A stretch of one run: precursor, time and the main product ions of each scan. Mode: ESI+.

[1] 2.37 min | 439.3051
70.0664	9
86.0979	15
116.0745	16
147.0560	6
180.0688	7
183.1497	73
184.1546	21
211.1456	100
212.1454	18
213.1175	13
214.1214	13
229.1562	86
230.1616	10
241.1223	7
243.1656	7
292.1216	8
324.2331	9
326.2084	72

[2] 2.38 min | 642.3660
70.0684	22
115.0886	25
198.1264	38
211.1352	10
226.1198	100
227.1212	22
229.1535	25
244.1207	11
312.1528	15
355.1597	59
356.1640	19
357.1736	12
375.2088	11
416.2029	15
455.2147	36
456.2097	19
472.2424	96
473.2408	27

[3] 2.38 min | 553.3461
86.1012	6
167.0826	10
183.1527	10
184.1085	12
211.1429	14
212.1061	24
213.1068	6
229.1552	100
230.1181	12
231.1228	6
244.1346	6
245.1122	6
267.1288	10
309.1509	19
325.1902	17
326.1785	11
343.2003	12
440.2445	11

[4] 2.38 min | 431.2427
70.0691	23
104.0536	16
120.0835	32
141.1022	41
167.1213	11
169.0998	85
174.0724	11
199.0984	10
217.1375	100
218.1414	20
226.1503	18
244.1687	38
245.1346	56
247.1167	18
253.0950	14
263.1544	17
316.1685	18
391.2295	11

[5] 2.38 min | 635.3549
147.0774	6
171.1191	5
199.1110	5
209.0919	6
211.1430	5
217.1197	33
227.0996	7
229.1559	8
244.1301	14
267.1178	12
268.1718	5
294.1814	5
296.1686	7
312.1649	6
314.1740	100
315.1685	11
341.1844	30
391.2343	5

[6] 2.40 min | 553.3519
70.0662	7
86.0967	8
183.1525	19
184.1081	13
195.0754	6
211.1439	19
212.1053	36
213.1121	6
229.1551	100
230.1540	9
308.1628	9
309.1476	17
310.1505	9
325.1877	25
326.1879	6
343.2007	11
440.2506	19
441.2525	6

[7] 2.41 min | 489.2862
116.0706	25
136.0770	48
137.0815	21
172.1105	9
183.1495	53
184.1557	10
211.1449	76
212.1518	10
233.1290	100
234.1319	14
245.1260	47
261.1238	52
262.1241	10
263.1389	9
279.1344	28
280.1389	13
374.2045	10
376.1939	18

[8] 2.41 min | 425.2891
70.0665	8
98.0645	7
112.0864	5
116.0734	6
120.0786	5
169.1338	52
183.1485	41
184.1486	11
185.1646	6
197.1301	38
211.1462	100
212.1461	17
215.1414	35
216.1442	6
229.1603	9
244.1710	5
310.2172	8
312.1881	7

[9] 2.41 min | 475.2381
70.0685	5
127.0855	3
154.0551	4
159.0659	6
165.1008	4
171.0797	18
183.1473	9
201.0733	5
216.1038	4
219.0783	20
220.0782	4
229.1568	100
230.1649	9
303.1546	4
308.1581	4
327.1106	4
409.1470	5
475.2397	4

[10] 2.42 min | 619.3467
104.0513	8
120.0833	10
147.1181	8
148.1094	8
201.1047	15
211.1446	10
217.1307	26
226.1527	14
229.1021	14
244.1658	100
245.1349	24
300.1544	9
302.1421	8
358.1616	8
376.1725	37
377.1726	9
391.2326	28
488.2903	8

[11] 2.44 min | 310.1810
70.0668	25
84.0822	14
98.0605	5
104.0548	10
120.0812	15
129.1049	24
130.0930	20
140.0311	4
147.1156	38
152.0706	5
181.0986	7
217.1355	35
218.1372	14
226.1582	17
227.1383	9
244.1674	100
245.1607	15
300.1756	12

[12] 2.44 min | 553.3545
167.0820	6
183.1503	14
184.1109	8
195.0796	7
211.1457	14
212.1055	39
213.1095	4
229.1566	100
230.1589	11
239.1367	4
267.1352	5
308.1621	7
309.1467	18
325.1886	15
326.1785	6
343.1998	8
440.2520	23
441.2585	4

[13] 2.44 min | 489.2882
70.0660	11
86.0998	7
116.0730	12
136.0779	54
183.1492	61
184.1549	6
211.1456	89
212.1518	7
233.1290	100
234.1341	26
245.1235	7
261.1234	75
262.1250	21
263.1375	19
279.1349	44
280.1371	14
374.2104	12
376.1878	26

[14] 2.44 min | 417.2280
70.0698	6
71.0696	3
116.0721	11
120.0804	16
127.0878	48
128.0861	3
146.0607	6
155.0821	100
156.0806	10
169.0966	3
217.1317	3
244.1693	7
245.1343	4
263.1330	5
274.1526	6
276.1287	4
302.1537	3
392.2542	3

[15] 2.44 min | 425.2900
86.0993	16
98.0644	7
116.0686	12
167.1535	10
169.1339	54
176.0545	5
183.1507	62
185.1680	8
197.1322	54
198.1319	10
211.1440	100
212.1472	15
215.1402	23
229.1506	6
244.1581	8
310.2164	11
312.1845	10
338.2176	9

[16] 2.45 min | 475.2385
70.0685	29
86.0921	7
88.0427	7
159.0903	10
164.0785	7
171.0792	39
183.1495	12
195.1076	8
219.0789	29
221.0887	14
229.1537	100
230.1575	19
247.0517	9
256.0649	7
388.1245	7
431.2654	7
449.1177	8
472.2087	8

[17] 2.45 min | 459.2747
70.0677	6
98.0628	4
126.0528	6
166.0849	3
167.1215	4
169.1354	16
195.1104	5
197.1332	16
201.1183	5
212.1025	4
229.1537	9
246.1268	5
263.1406	100
264.1463	10
348.1940	4
360.1961	49
361.1933	11
390.9046	4

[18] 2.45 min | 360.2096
104.0536	13
116.0713	11
120.0825	12
130.0932	11
132.1063	13
133.0751	10
141.0966	10
155.1155	12
166.0849	14
173.1152	19
181.1311	12
211.1382	16
217.1348	22
218.0945	14
229.1582	100
230.1519	27
244.1608	13
247.1579	13

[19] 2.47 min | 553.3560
167.0838	5
183.1504	14
184.1120	8
195.0775	6
211.1447	15
212.1043	46
213.1043	5
229.1562	100
230.1585	12
239.1393	6
267.1342	6
308.1636	8
309.1471	20
325.1876	22
326.1769	10
343.1996	10
423.2226	4
440.2515	20

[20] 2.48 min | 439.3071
70.0674	7
86.0985	11
87.1001	2
116.0726	3
126.0562	4
167.1192	4
183.1491	44
184.1521	4
185.1589	2
195.1106	6
211.1437	45
212.1507	6
229.1547	100
230.1576	14
326.2079	91
327.2096	13
328.2142	2
359.3802	2

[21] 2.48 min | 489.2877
70.0676	4
116.0745	8
120.0839	8
136.0778	19
183.1492	15
184.1507	10
201.1201	5
211.1441	33
212.1489	4
217.1281	20
233.1291	39
244.1319	7
245.1277	100
246.1334	7
261.1264	23
263.1410	16
279.1342	19
376.1860	5

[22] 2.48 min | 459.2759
70.0680	11
72.0832	4
98.0610	4
120.0852	3
166.0951	3
167.1129	4
169.1339	27
170.1379	3
197.1283	23
217.1272	3
229.1558	7
245.1273	6
263.1404	100
264.1432	12
348.1966	10
360.1919	64
361.1952	16
362.2006	6

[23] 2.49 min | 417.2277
70.0659	9
116.0729	11
120.0842	20
127.0882	40
128.0770	7
155.0833	100
156.0859	12
196.0610	8
217.1314	28
229.1525	12
245.1317	11
254.1301	7
257.1058	7
263.1420	22
274.1541	12
289.0022	9
302.1437	12
319.0882	8

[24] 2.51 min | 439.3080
70.0677	5
86.0979	9
98.0612	7
126.0561	3
167.1192	3
183.1501	36
184.1522	4
195.1131	5
211.1444	29
212.1469	4
213.1249	1
229.1570	100
230.1593	11
231.1566	1
308.1978	2
326.2103	70
327.2138	11
328.2130	1

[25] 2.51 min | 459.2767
70.0665	9
98.0599	8
99.0603	2
120.0855	2
126.0553	2
168.1181	2
169.1337	24
170.1333	3
195.1136	4
197.1285	15
198.1351	2
229.1566	3
263.1408	100
264.1440	9
348.1885	3
360.1935	64
361.1935	13
362.1968	2

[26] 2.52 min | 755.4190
86.0968	11
184.1068	11
195.0795	11
212.1034	95
226.1148	9
229.1564	100
230.1605	13
264.1397	7
300.1219	6
309.1497	12
310.1437	6
343.2001	9
413.2000	6
423.2235	6
440.2504	77
441.2555	11
455.2083	6
527.2459	9

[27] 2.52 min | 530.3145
70.0701	8
120.0810	8
127.0889	29
138.0844	7
155.0837	34
167.0720	8
188.0762	7
201.1183	7
217.1401	15
229.1545	100
230.1584	14
245.1203	9
272.1290	9
284.1366	15
286.1712	10
287.1784	7
302.1490	10
383.2194	10

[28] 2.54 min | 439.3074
70.0680	14
86.0982	15
98.0613	7
116.0723	3
126.0579	5
167.1501	2
183.1507	49
184.1521	5
195.1134	4
211.1446	38
212.1468	7
229.1567	100
230.1606	9
231.1584	1
308.1943	2
324.2281	3
326.2102	76
327.2134	15

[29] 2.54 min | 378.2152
70.0673	40
71.0698	17
86.0990	74
157.0590	49
167.0804	100
175.0709	23
183.1475	13
184.1086	56
195.0777	33
203.0698	21
212.1015	46
229.1563	86
239.1387	21
264.1370	11
267.1373	15
270.1485	23
300.1234	25
309.1448	24

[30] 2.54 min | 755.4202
86.0973	5
167.0819	7
184.1084	13
195.0769	5
203.0668	6
212.1044	74
213.1062	10
229.1566	100
230.1574	8
288.1522	4
309.1513	8
316.1561	11
343.2027	7
413.2025	8
423.2260	6
440.2534	73
441.2560	16
527.2480	6

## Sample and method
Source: Pseudomonas aeruginosa
MS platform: microTOF LC
Study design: A full P. aeruginosa PA14 transposon mutant library was grown in plates and extracted with ethyl acetate/methanol. Extracts were analyzed by LC-MS/MS to link individual gene disruptions to changes in metabolite production.
Run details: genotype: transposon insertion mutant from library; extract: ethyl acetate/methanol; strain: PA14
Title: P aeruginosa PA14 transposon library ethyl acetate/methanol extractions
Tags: proteomics
